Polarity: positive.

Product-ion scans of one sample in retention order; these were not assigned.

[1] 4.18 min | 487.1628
121.0994; 8
125.0968; 7
189.1122; 9
225.0207; 12
227.1276; 75
228.1316; 7
243.0317; 31
244.0306; 14
245.1359; 35
259.0498; 13
261.0410; 99
262.0444; 12
279.0539; 9
299.0574; 11
317.0726; 7
413.1236; 17
469.1514; 48
470.1548; 12
471.2599; 39
485.1641; 8
485.3097; 100
487.1600; 71

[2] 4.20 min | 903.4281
227.0585; 6
227.1247; 2
245.0728; 5
261.0417; 4
263.0761; 4
283.0792; 3
301.0980; 11
302.0966; 2
319.1057; 5
455.2296; 7
456.2506; 2
469.1601; 3
469.2434; 2
471.1906; 100
472.1931; 17
473.1961; 5
474.2011; 3
487.1661; 9
899.5097; 3
900.4984; 4
901.4398; 3
903.4229; 8

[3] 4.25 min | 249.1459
81.0693; 4
96.0431; 4
109.0229; 4
113.1030; 3
118.9792; 3
127.0844; 6
135.0384; 4
137.0607; 4
137.0952; 5
157.0483; 4
164.1356; 5
167.1083; 3
187.0543; 4
190.1302; 4
200.1153; 5
207.1340; 5
221.0724; 6
225.1171; 4
228.9598; 4
230.1150; 3
232.0970; 3
249.1482; 100

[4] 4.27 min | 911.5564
239.1271; 3
301.0985; 3
314.9590; 2
321.2484; 3
391.1319; 2
393.1483; 3
417.2311; 3
425.1560; 2
457.2251; 3
465.2609; 3
511.2539; 3
521.2125; 3
579.3538; 3
753.4202; 3
756.8057; 2
907.4354; 3
907.4925; 3
908.5999; 3
909.4862; 4
909.5483; 10
909.6238; 3
911.5560; 100

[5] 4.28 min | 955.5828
139.0533; 2
195.1338; 2
199.1351; 4
317.1602; 2
423.1859; 2
467.2406; 2
479.2624; 3
499.2984; 3
507.2583; 2
517.1996; 2
546.2504; 3
557.2125; 2
629.2452; 3
797.4382; 3
798.4357; 3
941.6025; 2
951.5334; 5
951.6254; 8
952.5977; 3
953.4873; 2
953.5498; 4
955.5792; 100

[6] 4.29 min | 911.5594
183.1026; 4
184.0759; 6
197.0475; 4
239.1607; 5
321.2408; 4
363.2225; 4
391.2263; 4
399.1139; 4
447.2764; 4
479.2132; 4
481.2418; 4
523.2858; 5
629.2635; 4
667.3514; 4
874.4819; 4
907.4955; 5
907.6111; 9
908.5056; 6
909.0286; 4
909.4888; 8
909.5268; 12
911.5579; 100

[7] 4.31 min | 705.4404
87.0443; 2
89.0585; 3
107.0834; 3
109.0999; 2
125.0949; 2
133.0820; 4
134.0893; 2
157.0841; 3
169.1062; 2
175.0922; 2
225.1222; 2
347.1871; 2
351.2133; 3
549.3614; 2
611.3503; 2
669.3333; 2
671.3325; 2
671.3755; 3
702.3872; 2
703.3130; 3
703.3875; 6
705.4399; 100

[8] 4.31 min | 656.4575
133.0852; 34
167.1073; 36
173.1304; 43
177.1045; 29
191.1077; 29
199.1305; 77
201.1127; 27
205.0162; 26
209.1189; 29
215.1412; 34
239.1652; 41
248.1364; 32
321.2414; 41
339.2499; 36
463.2850; 47
483.1980; 30
503.3167; 49
603.4105; 44
653.3102; 63
653.3580; 29
654.3101; 27
656.4534; 100

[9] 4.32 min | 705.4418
89.0599; 3
133.0842; 3
167.1076; 2
189.1075; 2
199.1294; 3
215.1326; 2
216.1275; 2
275.1991; 2
376.7445; 2
383.2366; 2
405.1141; 2
461.2409; 4
669.2888; 2
687.3814; 2
701.3855; 2
702.3936; 4
702.4498; 3
702.4922; 2
703.3849; 9
703.8859; 2
703.9205; 2
705.4402; 100

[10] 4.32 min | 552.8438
89.0606; 27
99.0820; 18
125.0969; 20
139.0599; 15
149.0967; 18
151.0770; 18
184.0733; 100
199.1308; 52
239.1658; 29
277.2231; 24
281.1693; 17
339.2558; 21
464.2633; 15
493.2707; 18
543.3076; 15
549.3054; 21
549.3702; 16
550.3116; 26
550.3544; 21
550.6145; 25
551.2846; 72
551.3206; 84

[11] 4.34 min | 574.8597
89.0567; 31
127.0733; 34
133.0842; 34
177.1100; 51
199.1310; 100
213.1133; 39
217.1429; 31
227.1299; 30
239.1648; 61
240.1692; 32
245.1392; 34
339.2552; 42
486.2761; 42
498.7954; 31
539.2902; 50
539.3339; 32
548.3317; 53
548.8353; 38
557.2975; 57
571.3367; 44
572.3411; 52
573.3057; 80

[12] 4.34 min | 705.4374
177.1158; 6
178.9991; 5
189.1294; 3
215.1274; 4
245.1317; 5
275.1647; 5
293.2178; 4
309.1370; 4
321.2474; 3
345.2083; 3
349.2056; 4
369.1849; 3
447.2107; 4
464.2224; 5
471.1956; 4
662.3849; 4
688.4800; 3
702.4018; 4
702.4946; 3
703.3488; 8
703.4020; 11
705.4390; 100

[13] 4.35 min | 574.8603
89.0602; 47
125.0966; 28
133.0852; 73
155.1042; 33
195.1366; 37
199.1311; 83
213.1119; 34
215.1258; 31
239.1631; 100
245.1401; 29
277.2115; 40
321.2455; 57
478.7777; 30
486.2713; 43
498.2891; 34
517.2708; 27
537.3474; 37
548.3358; 35
549.3441; 32
565.8533; 29
573.2618; 44
573.3142; 99

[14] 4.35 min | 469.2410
123.0396; 9
133.0873; 16
134.1083; 11
155.1048; 5
161.0961; 8
170.0874; 5
170.1074; 6
177.1292; 6
179.0778; 7
199.1319; 7
209.1528; 6
227.1243; 5
249.0634; 6
373.2528; 5
383.1601; 5
419.2710; 6
449.2028; 6
453.2299; 6
466.2601; 7
467.2228; 18
467.2658; 20
469.2427; 100

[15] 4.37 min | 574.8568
89.0596; 94
99.0443; 42
109.1026; 44
125.0953; 51
133.0849; 100
143.1088; 37
151.1116; 39
153.0926; 36
177.1125; 74
199.1382; 91
213.1155; 49
227.1303; 44
239.1662; 86
245.1336; 46
369.1809; 37
486.2722; 77
498.7920; 39
537.3428; 44
571.3438; 68
572.3027; 40
573.2703; 39
573.3564; 89

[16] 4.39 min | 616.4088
89.0589; 35
133.0876; 45
199.1330; 72
212.9137; 43
239.1600; 68
245.9357; 76
246.9209; 49
247.9314; 62
254.9274; 31
267.9408; 53
269.9355; 49
285.9520; 35
287.9475; 46
289.9423; 68
311.9487; 51
331.9551; 54
393.9711; 50
415.9745; 31
455.9816; 32
540.0097; 100
558.0174; 63
613.3005; 39

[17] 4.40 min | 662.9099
89.0591; 90
133.0857; 75
177.1121; 76
189.1130; 47
199.1350; 91
239.1640; 97
259.1165; 37
277.2133; 38
339.2509; 64
454.2673; 51
465.2399; 38
566.3324; 54
574.3304; 37
583.8641; 46
586.3248; 41
633.9104; 39
636.3843; 44
643.3381; 56
659.3344; 40
661.3070; 48
661.3640; 100
661.4056; 97

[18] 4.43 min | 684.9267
133.0869; 49
143.1060; 33
173.1178; 24
199.1347; 87
239.1618; 100
265.1527; 28
339.2566; 42
585.8615; 44
586.3460; 29
588.3311; 26
588.8361; 58
606.3723; 24
608.3593; 28
608.8612; 32
656.4348; 28
658.4055; 38
681.3170; 23
682.4458; 30
682.9396; 26
683.3077; 28
683.3590; 68
683.4053; 53

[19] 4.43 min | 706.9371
133.0833; 68
159.1175; 24
163.1162; 32
177.1104; 37
184.0723; 35
199.1370; 47
233.0663; 26
239.1658; 29
321.2445; 60
339.2538; 32
434.1841; 27
495.2980; 34
630.3551; 38
630.8782; 29
651.3755; 35
664.4533; 25
671.3835; 25
680.9160; 24
704.3430; 30
704.4018; 41
705.3820; 89
706.9283; 100

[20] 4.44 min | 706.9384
184.0760; 37
199.1360; 58
240.1663; 37
321.2480; 34
339.2601; 31
421.2195; 30
463.2382; 29
610.3524; 46
610.8635; 53
627.8951; 56
630.3746; 52
630.8815; 51
680.4241; 30
689.9208; 32
690.4164; 31
703.4094; 74
704.3482; 43
704.4714; 36
704.9610; 56
705.3926; 73
705.4325; 79
706.9286; 100

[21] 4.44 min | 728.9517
89.0596; 98
133.0933; 46
155.1010; 45
173.1269; 39
177.1077; 60
199.1356; 94
215.1284; 49
245.1376; 37
280.0915; 39
321.2433; 100
322.2462; 40
339.2486; 93
347.2134; 40
485.1916; 39
649.9019; 42
652.3843; 45
702.4199; 39
725.3793; 54
726.3559; 53
726.9645; 47
727.4011; 73
728.9618; 69

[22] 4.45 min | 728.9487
133.0847; 100
137.0594; 29
193.0829; 27
199.1251; 32
205.0175; 27
239.1645; 75
321.2388; 68
343.1531; 28
383.2334; 33
652.3834; 32
652.8855; 27
695.3628; 33
702.4325; 39
702.9224; 35
703.4232; 29
725.3743; 47
725.4141; 50
726.3941; 53
726.9936; 33
727.3177; 28
727.3971; 80
728.9492; 100

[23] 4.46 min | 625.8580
164.9586; 4
201.1117; 4
215.1288; 5
227.9240; 4
243.9411; 7
245.9385; 12
246.9224; 5
247.9316; 8
267.9420; 7
289.9447; 7
331.9555; 6
393.9701; 5
413.9799; 5
455.9889; 4
475.9953; 5
477.9875; 7
540.0008; 8
541.0112; 5
558.0197; 6
622.0295; 61
623.0316; 100
624.0334; 20

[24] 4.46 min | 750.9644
89.0631; 28
133.0863; 44
177.1268; 23
184.0719; 39
199.1366; 36
215.1272; 38
227.1256; 28
321.2413; 24
335.1672; 22
339.2755; 24
525.2343; 25
568.3221; 33
674.4066; 23
674.8996; 24
707.3810; 32
724.4425; 71
725.4555; 25
731.4031; 32
747.4116; 79
748.4088; 22
748.4727; 22
749.4139; 100

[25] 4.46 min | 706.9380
133.0871; 64
199.1319; 77
215.1291; 65
223.1683; 34
245.1460; 41
287.1414; 36
337.2429; 39
353.2327; 43
435.2309; 48
486.5744; 36
497.2894; 49
621.3694; 44
627.8943; 36
630.3657; 66
678.4401; 57
689.4196; 51
703.3946; 61
703.8810; 56
704.3872; 38
704.4352; 96
705.3795; 100
706.9409; 83

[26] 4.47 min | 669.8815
89.0587; 45
133.0849; 66
155.1053; 32
155.1448; 27
165.0931; 27
201.1103; 96
215.1284; 100
227.1324; 30
297.1883; 33
369.1888; 26
618.3854; 29
631.3906; 29
632.3776; 28
649.3599; 26
652.3856; 44
666.3558; 49
666.8670; 33
667.3542; 56
667.3948; 47
667.9102; 37
668.3327; 40
669.8824; 73

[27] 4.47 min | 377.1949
93.0698; 7
104.1088; 6
106.0903; 7
133.9731; 9
155.1081; 7
181.1182; 6
211.0893; 18
227.1099; 8
245.1063; 8
270.0950; 7
271.1164; 6
277.1980; 7
319.1562; 7
337.1837; 8
359.1815; 7
359.2220; 7
361.2209; 7
375.1735; 16
375.2134; 8
375.2439; 7
375.6916; 7
377.1952; 100

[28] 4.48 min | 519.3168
111.0793; 21
125.0936; 29
143.1029; 18
153.0901; 26
199.1338; 28
227.1293; 20
231.1204; 23
321.1898; 18
345.2159; 29
355.2312; 22
359.2067; 43
373.2241; 42
374.2309; 17
403.2557; 17
483.2495; 21
483.3174; 32
487.3145; 22
501.2980; 36
502.3150; 19
517.2719; 92
517.3070; 81
519.3240; 100

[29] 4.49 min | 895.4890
183.1046; 5
195.1396; 5
215.1284; 6
216.1283; 4
238.1110; 4
253.1547; 4
303.1752; 3
337.1439; 3
349.2008; 3
351.2060; 3
399.2508; 4
437.2307; 4
463.2264; 3
491.2699; 4
543.2735; 4
564.2768; 3
691.8874; 3
891.5291; 9
892.5217; 8
893.4975; 8
893.5427; 8
895.4938; 100

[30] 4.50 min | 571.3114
89.0604; 7
125.0936; 13
157.1198; 9
187.1322; 7
189.1134; 7
200.1384; 6
215.1276; 10
227.1282; 12
245.1408; 13
383.2052; 7
415.2303; 100
416.2351; 10
533.3204; 9
535.2665; 7
537.2861; 9
551.3156; 9
552.3312; 7
553.2887; 8
555.3070; 6
569.2630; 30
569.3140; 24
569.7991; 6

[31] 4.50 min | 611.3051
107.0861; 8
133.0866; 9
183.1013; 11
187.1346; 10
199.1338; 11
213.1079; 9
215.1279; 24
227.1278; 9
228.1304; 11
255.1541; 8
371.1644; 8
379.2223; 9
531.2534; 8
539.2458; 11
557.3585; 10
591.3506; 9
593.3483; 12
595.3071; 10
608.3118; 13
608.3703; 14
609.3148; 33
611.3052; 100

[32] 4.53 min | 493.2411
87.0438; 7
95.0877; 8
123.0774; 8
133.0870; 15
151.1069; 7
179.0746; 7
193.1252; 9
215.1400; 9
241.1564; 8
249.1117; 13
251.1293; 7
303.1500; 8
305.1359; 11
341.1455; 7
454.3317; 11
473.2543; 9
475.2592; 11
477.2640; 9
490.2564; 12
491.2216; 13
491.2705; 21
493.2455; 100

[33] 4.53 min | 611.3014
85.0258; 5
125.0607; 6
133.0880; 7
177.1099; 9
191.1460; 8
199.0947; 6
199.1296; 11
215.1290; 7
279.2276; 6
321.2492; 8
331.2177; 6
419.2625; 8
423.2084; 5
437.2199; 6
559.3572; 5
573.3221; 5
577.3292; 6
582.3367; 5
607.8600; 6
608.3068; 14
609.3225; 14
611.3032; 100

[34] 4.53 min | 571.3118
109.0650; 12
125.0893; 28
127.0743; 15
153.0906; 12
159.1193; 12
174.0657; 13
193.0913; 16
199.1343; 17
215.1280; 32
216.1275; 13
221.1427; 12
227.1248; 17
246.1584; 13
259.1503; 14
415.2289; 55
535.3215; 15
551.3277; 14
553.3486; 22
568.3209; 28
568.8170; 12
569.3016; 100
569.8052; 40

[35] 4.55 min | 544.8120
83.0850; 11
107.0836; 15
121.0956; 10
125.0953; 20
153.0949; 14
189.1117; 13
191.1451; 9
199.1346; 10
209.1120; 8
215.1294; 100
225.1467; 12
227.0200; 9
252.0853; 10
259.1494; 9
347.2089; 9
387.2363; 14
413.2230; 10
442.2444; 12
453.2753; 9
527.3035; 15
541.3262; 12
542.2839; 10

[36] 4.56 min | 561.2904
157.0852; 27
165.0900; 24
189.1123; 34
199.0963; 30
199.1323; 23
213.1126; 62
215.1270; 69
227.1275; 100
228.1317; 25
245.1379; 29
373.1902; 42
387.1995; 34
397.2231; 32
401.2188; 88
402.2180; 26
525.2695; 38
525.3021; 29
541.3942; 22
543.2848; 57
544.2783; 27
549.3082; 22
559.3102; 72

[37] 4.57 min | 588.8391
89.0598; 7
97.1000; 7
107.0831; 8
125.0932; 9
133.0853; 11
147.1183; 7
171.1009; 9
177.1090; 13
187.1118; 7
189.1147; 7
197.1171; 13
199.1337; 12
215.1285; 100
216.1322; 10
221.1411; 7
227.1282; 13
245.1387; 10
259.1525; 19
555.2915; 9
571.3228; 10
573.3485; 9
585.3188; 9

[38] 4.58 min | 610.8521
125.0943; 11
133.0852; 14
171.1020; 24
189.1103; 12
197.1174; 11
199.1328; 11
215.1273; 100
216.1313; 14
259.1521; 11
303.1830; 8
506.3094; 11
508.2827; 10
584.3409; 8
593.3315; 15
593.8312; 11
594.3392; 10
602.3433; 8
607.3424; 17
608.2876; 8
608.3574; 11
609.3275; 32
610.8444; 26

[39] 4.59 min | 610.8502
89.0588; 5
121.0749; 8
125.0953; 10
133.0849; 23
135.0805; 4
177.1086; 9
189.1100; 5
197.1160; 5
199.1332; 6
215.1273; 100
216.1311; 8
227.1260; 9
259.1570; 11
261.0383; 5
303.1791; 7
508.2873; 8
590.8571; 5
593.3312; 10
607.2842; 9
608.3104; 9
608.3696; 7
609.3193; 15

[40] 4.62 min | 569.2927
97.1003; 2
133.0885; 2
189.1156; 4
199.1302; 3
213.1142; 2
215.1277; 3
227.1283; 3
237.0888; 2
365.2079; 4
381.1932; 7
385.2267; 4
395.1962; 3
409.2208; 2
415.2361; 4
416.2385; 3
437.2195; 2
533.3057; 3
551.3258; 5
566.3766; 3
566.8134; 3
567.3080; 9
569.2927; 100

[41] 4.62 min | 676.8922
101.0590; 7
107.0865; 7
121.0783; 6
133.0854; 18
153.0917; 6
169.1318; 6
177.1105; 7
189.1083; 8
215.1272; 100
227.1277; 6
259.1537; 10
329.2071; 6
413.2124; 5
639.3395; 6
657.4070; 12
668.8687; 6
673.3936; 9
674.3773; 6
674.4166; 8
674.9359; 5
675.3706; 11
676.8828; 21

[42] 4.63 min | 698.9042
125.0947; 9
133.0865; 10
143.0836; 9
189.1098; 9
199.1328; 19
209.1191; 8
215.1276; 100
216.1299; 11
259.1461; 10
337.2401; 12
391.2322; 13
435.2318; 12
679.3871; 11
692.9073; 9
695.3290; 13
695.3573; 14
696.4013; 14
696.4406; 10
696.9191; 9
697.3369; 22
697.3810; 22
698.9039; 47

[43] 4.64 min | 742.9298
107.0847; 13
125.0953; 14
184.0712; 13
197.1169; 17
215.1265; 100
216.1328; 25
239.1648; 14
250.0826; 13
267.1641; 14
277.1332; 16
283.1389; 15
303.1800; 16
307.1887; 17
387.2175; 15
739.3270; 18
739.3903; 15
740.3508; 21
740.4023; 14
740.4520; 52
740.9580; 29
741.3975; 29
742.9297; 67

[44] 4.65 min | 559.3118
123.0810; 30
139.1090; 24
171.1051; 31
209.1528; 23
215.1261; 26
227.1253; 100
243.1205; 42
245.1333; 58
355.2127; 81
357.1882; 25
373.1814; 28
373.2198; 25
399.2039; 38
413.2153; 45
415.2335; 37
521.3106; 24
521.3503; 23
527.3217; 25
541.2942; 61
557.3207; 35
557.3540; 42
559.3146; 70

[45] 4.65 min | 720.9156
89.0578; 24
97.1009; 20
133.0811; 23
143.1052; 17
171.1369; 22
184.0666; 19
191.1070; 15
203.1065; 15
215.1268; 100
216.1309; 20
227.1016; 16
259.1562; 28
386.1526; 16
485.2766; 22
517.3166; 16
531.2824; 15
532.2886; 15
701.4211; 15
718.3290; 15
718.3977; 26
718.4302; 34
720.9155; 46

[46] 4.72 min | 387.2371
97.0635; 5
147.1180; 12
149.0723; 5
186.9730; 6
189.0951; 5
199.0812; 5
219.1189; 5
227.0603; 10
273.1826; 6
283.1010; 6
322.2801; 6
351.2787; 6
352.6662; 5
353.2182; 5
357.6634; 6
365.1927; 5
371.2147; 7
372.1487; 5
378.2002; 5
378.6878; 5
385.2099; 6
387.2327; 100

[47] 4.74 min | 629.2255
135.0804; 15
157.0829; 13
199.0958; 12
199.1311; 17
205.1239; 14
213.1108; 20
215.1304; 13
225.0220; 13
227.1265; 29
233.0125; 24
243.0305; 17
261.0424; 32
299.0595; 17
317.0703; 14
441.1208; 32
442.1260; 13
613.3221; 18
614.3316; 13
626.3195; 19
627.3116; 30
627.3391; 28
629.2252; 100

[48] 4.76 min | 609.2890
133.0873; 6
143.1020; 2
155.1044; 2
177.1133; 2
199.1332; 3
209.0781; 2
215.1277; 3
246.1391; 2
388.2434; 2
421.1836; 6
423.1981; 6
435.1958; 2
439.2317; 2
570.3352; 2
571.3005; 3
588.3446; 2
589.3569; 2
593.3386; 2
606.3301; 4
607.3127; 7
607.4164; 2
609.2894; 100

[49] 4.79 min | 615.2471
125.0955; 12
133.0958; 14
171.1352; 10
213.1095; 16
225.0216; 9
227.1282; 36
229.0142; 12
243.0331; 17
245.1370; 10
247.0247; 30
261.0414; 65
303.0508; 10
317.0692; 23
373.2231; 21
399.1094; 11
455.1407; 16
599.3445; 17
600.3220; 11
612.3500; 16
613.2652; 15
613.3486; 38
615.2463; 100

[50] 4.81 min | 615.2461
171.1006; 24
171.1404; 19
211.0071; 16
213.1095; 19
215.1257; 29
225.0159; 13
227.1274; 48
245.1389; 21
247.0283; 34
261.0456; 40
279.0566; 18
317.0682; 28
387.2470; 18
413.2559; 29
415.2447; 18
431.2748; 17
455.1368; 21
583.3452; 18
601.3597; 19
612.3369; 27
613.3494; 62
615.2441; 100

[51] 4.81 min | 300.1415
97.0976; 36
99.0792; 32
109.0672; 34
125.0972; 71
134.1301; 50
181.0912; 38
192.0960; 32
208.1303; 51
213.0007; 38
213.0409; 64
226.1255; 45
227.0522; 43
229.1221; 35
237.1834; 41
245.0714; 69
249.0665; 48
263.0771; 100
267.2001; 32
271.0925; 32
280.2411; 51
281.0908; 33
300.1421; 66

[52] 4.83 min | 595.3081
111.0780; 2
117.0903; 2
123.0426; 1
123.0822; 2
149.1331; 2
171.1360; 2
175.1312; 3
199.1319; 2
209.0753; 4
215.1260; 2
227.1251; 5
323.2567; 2
355.1337; 2
355.2530; 2
407.2001; 3
409.2218; 5
435.1952; 3
557.3373; 2
577.3281; 2
592.3248; 4
593.3261; 9
595.3085; 100

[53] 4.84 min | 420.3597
81.0728; 3
83.0756; 3
127.0736; 5
129.0681; 5
158.0622; 3
175.0445; 4
191.1489; 3
192.0577; 3
237.1497; 3
249.1467; 3
261.2178; 3
282.1460; 4
287.1201; 3
383.2445; 3
384.2411; 5
385.2339; 5
387.2583; 6
403.3373; 8
409.2236; 5
412.2252; 3
413.2406; 3
420.3591; 100

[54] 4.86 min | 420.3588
135.0386; 2
137.0955; 2
162.0759; 2
195.1389; 2
201.1096; 2
205.1213; 2
226.1934; 2
237.1480; 2
274.1180; 2
275.0777; 2
297.1437; 2
305.2918; 2
307.1104; 2
326.2019; 2
354.1397; 2
368.1591; 1
385.2083; 1
401.1964; 2
401.2198; 2
403.2564; 2
418.2303; 2
420.3581; 100

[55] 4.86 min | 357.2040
81.0711; 17
83.0836; 9
95.0849; 26
121.0635; 8
122.1023; 8
166.0846; 11
166.9895; 10
189.1154; 13
213.1040; 12
219.1355; 10
244.1223; 10
245.0647; 16
247.2078; 9
263.0815; 18
272.1070; 10
286.0484; 9
323.2545; 9
338.2708; 9
341.1974; 18
355.2122; 15
355.2810; 21
357.2006; 100

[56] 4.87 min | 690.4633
133.0855; 30
149.1302; 23
171.1362; 77
199.1318; 37
200.1348; 26
215.1231; 33
227.1275; 43
245.1412; 30
485.2937; 18
501.2719; 31
639.3475; 21
657.3456; 24
669.4152; 21
671.3659; 23
671.3936; 25
687.2653; 40
687.3525; 34
687.4040; 33
688.2816; 20
688.3452; 20
688.4296; 26
690.4562; 100

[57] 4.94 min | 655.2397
125.0939; 22
133.0861; 20
163.1088; 31
177.1090; 23
199.1346; 28
201.1216; 18
211.1387; 18
215.1282; 45
227.1281; 80
239.1642; 25
243.0297; 20
245.1332; 18
261.0418; 27
467.1417; 21
471.2650; 19
623.3392; 19
639.3533; 18
639.3837; 19
651.3497; 16
653.2469; 18
653.3608; 64
655.2440; 100

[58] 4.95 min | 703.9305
121.0767; 53
133.0830; 42
171.1041; 36
177.1116; 49
189.1123; 38
199.1345; 91
201.1101; 42
215.1267; 100
227.1268; 33
239.1615; 74
415.2403; 41
549.2783; 35
597.3109; 33
644.3523; 43
667.3644; 35
685.4004; 39
700.4086; 62
701.2850; 43
701.3632; 67
701.3875; 84
701.4208; 62
702.4145; 50

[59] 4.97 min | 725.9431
121.0977; 26
133.0880; 28
163.1136; 27
171.0986; 36
177.1128; 48
179.1038; 26
213.1133; 31
215.1298; 95
239.1670; 32
277.2194; 44
323.2532; 61
415.2286; 32
425.2267; 30
649.3849; 35
693.4810; 40
706.4085; 27
722.3934; 68
723.3951; 100
723.4914; 38
724.3469; 26
724.4323; 61
725.9443; 28

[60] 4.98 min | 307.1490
79.0518; 17
83.0843; 31
97.1015; 32
99.0799; 16
125.0968; 30
171.0327; 19
189.1134; 15
209.0504; 16
217.0779; 16
227.0607; 26
235.0770; 15
236.0940; 22
245.0695; 60
245.1140; 14
246.0750; 13
263.0809; 100
264.0872; 22
265.0851; 14
291.1959; 17
305.1495; 19
305.1721; 32
307.1479; 70

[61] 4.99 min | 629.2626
125.0932; 12
143.1077; 7
211.1465; 8
215.1293; 10
225.0195; 11
227.1302; 21
243.0332; 22
261.0424; 62
262.0488; 14
269.0532; 7
317.0689; 15
385.1173; 7
387.2382; 18
413.1320; 10
415.2371; 9
469.1530; 16
557.3449; 8
613.3348; 7
626.3561; 8
627.2679; 11
627.3351; 12
629.2645; 100

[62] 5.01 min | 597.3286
125.0955; 4
133.0844; 1
135.0747; 2
199.1410; 2
211.0980; 2
215.1261; 2
227.1300; 2
228.1343; 2
241.1097; 2
245.1380; 2
387.2409; 3
409.2216; 9
410.2272; 4
427.2386; 2
437.2091; 4
438.2101; 2
561.3862; 2
563.3322; 2
565.2973; 3
594.3279; 4
595.3423; 14
597.3253; 100

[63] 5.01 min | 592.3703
89.0638; 18
125.0970; 33
171.0995; 40
189.1117; 20
227.1267; 94
245.1419; 35
369.2249; 47
370.2281; 23
387.2414; 52
415.2335; 58
416.2300; 22
539.3242; 19
553.3079; 18
555.3532; 20
557.3300; 100
558.3319; 28
571.3198; 23
574.3468; 19
575.3380; 28
589.2938; 30
589.3348; 37
590.3419; 28
